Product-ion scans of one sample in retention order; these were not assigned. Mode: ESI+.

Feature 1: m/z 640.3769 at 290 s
623.3142 (100) 622.3124 (5)
567.2533 (22) 566.2498 (6)
511.1911 (24) 510.1885 (14)
455.1277 (5) 454.1251 (4)
337.1839 (2) 336.1805 (3)
280.1183 (2) 279.1143 (2)
223.0516 (2)

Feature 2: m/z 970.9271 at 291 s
950.4378 (3) 683.2509 (12)
683.2241 (20) 660.9125 (3)
638.3309 (24) 638.3110 (3)
621.3034 (100) 565.2620 (7)
565.2390 (13) 510.1966 (2)
509.1851 (17) 350.3277 (3)
279.1104 (2)

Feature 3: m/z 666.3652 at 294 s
666.3668 (97) 621.3093 (100)
565.2466 (8) 509.1839 (11)
453.1223 (3) 433.1530 (3)
335.1765 (2)

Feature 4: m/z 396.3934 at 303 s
396.3956 (40) 379.2108 (36)
268.1925 (3) 261.1547 (6)
249.0743 (11) 159.0657 (4)
149.0237 (48) 121.0289 (3)
113.1303 (2) 101.0594 (7)
71.0908 (5) 59.0618 (100)
57.0717 (3)

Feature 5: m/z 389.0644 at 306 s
389.0663 (7) 371.0548 (22)
195.0360 (100) 152.9888 (2)
134.9803 (4) 116.9681 (31)

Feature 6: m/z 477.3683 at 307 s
477.3684 (100) 460.3228 (23)
442.3440 (6) 417.1634 (10)
373.1331 (2) 363.3187 (5)
363.2993 (2) 361.0934 (4)
335.1695 (2) 314.2706 (7)
296.1964 (3) 283.1541 (6)
195.0373 (18) 133.0905 (2)
89.0623 (2) 59.0758 (9)
59.0632 (51)

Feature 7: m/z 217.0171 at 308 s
217.0171 (100) 175.9871 (3)
173.0797 (11) 155.0697 (10)
129.0767 (1) 129.0647 (1)
111.0443 (8) 98.9767 (1)
89.0608 (1) 83.0509 (4)
55.0561 (4)

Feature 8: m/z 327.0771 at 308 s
327.0748 (100) 310.2268 (22)
215.0145 (24) 153.0659 (5)
152.0569 (19) 98.9816 (14)
77.0392 (4)

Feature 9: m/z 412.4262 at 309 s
412.4223 (100) 395.2930 (12)
395.2681 (50) 353.2754 (8)
352.0457 (8) 310.9736 (32)
293.0046 (30) 291.2138 (18)
233.1749 (6) 232.9807 (11)
218.0205 (6) 217.0120 (3)
203.1257 (12) 149.0189 (4)
117.0890 (11) 101.0593 (4)
95.0871 (2) 87.0467 (12)
59.0627 (73)

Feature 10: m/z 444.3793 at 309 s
444.3761 (100) 427.3245 (25)
427.2953 (22) 409.3594 (19)
399.2559 (15) 399.2356 (15)
347.3196 (22) 321.2049 (3)
233.1501 (9) 221.1481 (8)
129.0622 (19) 111.0420 (2)
71.0871 (2) 59.0634 (65)
57.0720 (4)

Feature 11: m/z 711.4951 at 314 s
711.4990 (100) 709.2407 (7)
697.5288 (5) 670.2169 (3)
651.3216 (4) 638.4445 (2)
514.4661 (4) 59.0635 (10)

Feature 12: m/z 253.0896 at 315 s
253.0911 (12) 195.0366 (100)
134.9795 (5) 116.9684 (58)
114.9524 (2) 88.9381 (3)
59.0635 (31)

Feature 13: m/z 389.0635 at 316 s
389.0651 (7) 371.0559 (21)
195.0364 (100) 134.9789 (4)
116.9687 (28)

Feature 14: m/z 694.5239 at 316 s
579.5528 (73) 579.5280 (100)
574.2565 (16) 492.4965 (10)
474.4639 (34) 458.4347 (14)
458.4083 (36) 448.7893 (9)
342.9838 (4) 329.9575 (24)
195.0381 (9) 74.0987 (8)

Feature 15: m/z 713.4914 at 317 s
713.5019 (100) 654.4271 (30)
530.4113 (1) 503.3082 (2)
475.2785 (3) 444.2206 (7)
184.0742 (16)

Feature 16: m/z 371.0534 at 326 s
371.0549 (100) 361.7509 (39)
329.0032 (43) 310.9977 (31)
268.9545 (22) 268.2643 (8)
243.1324 (5) 222.0255 (10)
195.0344 (80) 192.8972 (12)
184.8550 (2) 184.0720 (9)
162.9470 (13) 161.0298 (4)
116.9694 (28) 59.0622 (22)

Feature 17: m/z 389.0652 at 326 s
389.0686 (5) 371.0544 (16)
195.0359 (100) 134.9790 (4)
116.9681 (23)

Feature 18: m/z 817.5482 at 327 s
817.5411 (100) 782.5197 (3)
782.4994 (7) 759.6035 (1)
759.5696 (1) 757.4760 (2)
744.4666 (5) 744.4199 (3)
702.5839 (2) 688.3880 (9)
688.3679 (1) 675.1223 (1)
675.0937 (2) 660.3978 (2)
632.3331 (12) 623.3792 (1)
576.2668 (6) 564.3425 (25)
521.2592 (4) 498.2922 (2)
346.1810 (10) 260.1612 (3)
219.1748 (52) 217.1552 (7)
195.0387 (3) 184.0740 (1)
179.1075 (2) 163.1148 (2)

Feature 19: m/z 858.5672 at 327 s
858.5648 (100) 841.4665 (3)
725.5770 (4) 701.5609 (6)
237.0868 (4) 195.0406 (2)
59.0647 (6)

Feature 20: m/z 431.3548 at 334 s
431.3534 (85) 413.3420 (3)
237.0839 (100) 207.1012 (2)
195.0363 (97) 193.0848 (2)
167.0710 (14) 166.0984 (4)
165.0931 (2) 134.9781 (10)
116.9675 (29)

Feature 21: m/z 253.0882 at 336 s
253.0889 (8) 195.0360 (100)
152.9896 (2) 134.9788 (5)
116.9681 (55) 114.9532 (2)
59.0627 (34)

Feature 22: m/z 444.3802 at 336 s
444.3754 (100) 427.3921 (44)
427.3165 (29) 364.3297 (8)
315.2514 (16) 185.1173 (32)
59.0645 (18)

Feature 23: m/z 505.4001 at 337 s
505.3989 (100) 470.3733 (14)
470.2224 (5) 447.3853 (5)
444.9787 (5) 311.1573 (1)
59.0628 (35)

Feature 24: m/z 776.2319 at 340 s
776.2291 (100) 741.1776 (15)
717.4482 (54) 593.4717 (25)
593.4532 (43) 571.4894 (3)
571.4607 (7) 519.1452 (11)
503.1148 (12) 445.1179 (23)
429.0890 (26) 389.1134 (7)
371.1030 (46) 355.0668 (50)
341.0197 (20) 297.0839 (16)
281.0531 (16) 281.0369 (2)
266.9964 (6) 223.0672 (5)
184.0739 (15) 149.0475 (3)
146.9915 (3)

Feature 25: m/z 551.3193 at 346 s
495.2707 (80) 495.2498 (5)
439.2037 (100) 383.1435 (57)
371.2289 (7) 327.0788 (26)
251.0420 (4) 195.0385 (9)

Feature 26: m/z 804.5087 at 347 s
787.5380 (35) 731.4656 (4)
222.1827 (7) 221.1813 (44)
220.1782 (100) 219.1748 (100)
184.0733 (70)

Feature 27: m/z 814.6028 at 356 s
814.6060 (17) 756.5541 (100)
184.0735 (13)

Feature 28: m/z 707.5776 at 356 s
689.5515 (10) 188.0813 (17)
187.0862 (15) 187.0763 (13)
186.0789 (75) 185.0787 (42)
184.0736 (100) 127.0057 (7)
125.0005 (4)

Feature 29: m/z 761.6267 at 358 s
761.6184 (12) 703.5737 (100)
184.0735 (24)

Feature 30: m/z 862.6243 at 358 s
862.6184 (89) 844.6082 (100)
804.5484 (23) 802.5449 (19)
682.5637 (5) 538.5184 (14)
520.5088 (92) 502.4980 (12)
282.2784 (3) 264.2678 (29)
184.0729 (4)

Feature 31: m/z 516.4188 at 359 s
355.2863 (100) 327.2608 (39)
327.2473 (27) 59.0650 (3)

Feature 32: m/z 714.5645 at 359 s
714.5598 (55) 704.5817 (2)
703.5769 (100) 666.5139 (3)
666.4782 (32) 573.4913 (17)
542.4910 (25) 184.0735 (43)

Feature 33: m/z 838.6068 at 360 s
838.6058 (15) 780.5543 (100)
184.0734 (11)

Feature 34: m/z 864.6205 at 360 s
864.6182 (15) 806.5682 (100)
184.0733 (12)

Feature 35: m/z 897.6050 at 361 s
897.5983 (18) 703.5725 (100)
184.0726 (16)

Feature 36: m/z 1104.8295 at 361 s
1104.8331 (100) 1000.5811 (7)
1000.5364 (7) 910.5699 (4)
806.5616 (41) 805.5619 (10)
804.5714 (23) 804.5394 (70)
802.5624 (6) 802.5224 (6)
782.5836 (15) 782.5583 (2)
780.5657 (5) 780.5414 (2)
767.5584 (4) 756.5251 (8)
743.5421 (8) 728.5519 (8)
727.5714 (2) 726.5575 (72)
725.5905 (6) 725.5478 (82)
704.5666 (9) 703.6230 (10)
703.5812 (49) 703.5547 (10)
668.4966 (7) 666.4857 (2)
543.5096 (3) 542.4926 (3)
184.0752 (16)

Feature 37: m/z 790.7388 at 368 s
790.7335 (2) 783.5697 (2)
782.5645 (8) 732.5532 (12)
731.4594 (4) 649.5272 (3)
607.4719 (5) 404.3900 (28)
386.3800 (2) 369.3532 (100)
184.0742 (10)

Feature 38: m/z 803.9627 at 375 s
784.5696 (18) 783.5721 (96)
782.5661 (100) 781.5734 (2)
745.5729 (4) 745.5441 (5)
745.5062 (3) 745.4665 (4)
621.4921 (3) 621.4687 (6)
496.3448 (2) 185.0787 (7)
184.0725 (66)

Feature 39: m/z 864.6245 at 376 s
864.6201 (13) 806.5670 (100)
184.0732 (10)

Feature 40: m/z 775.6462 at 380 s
759.5741 (11) 758.5689 (100)
717.5915 (62) 634.5310 (2)
581.5353 (4) 184.0730 (41)

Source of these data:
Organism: Homo sapiens
Treatment: aromatase inhibitor therapy
Time: 3 months
Clinical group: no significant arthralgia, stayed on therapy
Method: positive mode
Material: serum
Dataset: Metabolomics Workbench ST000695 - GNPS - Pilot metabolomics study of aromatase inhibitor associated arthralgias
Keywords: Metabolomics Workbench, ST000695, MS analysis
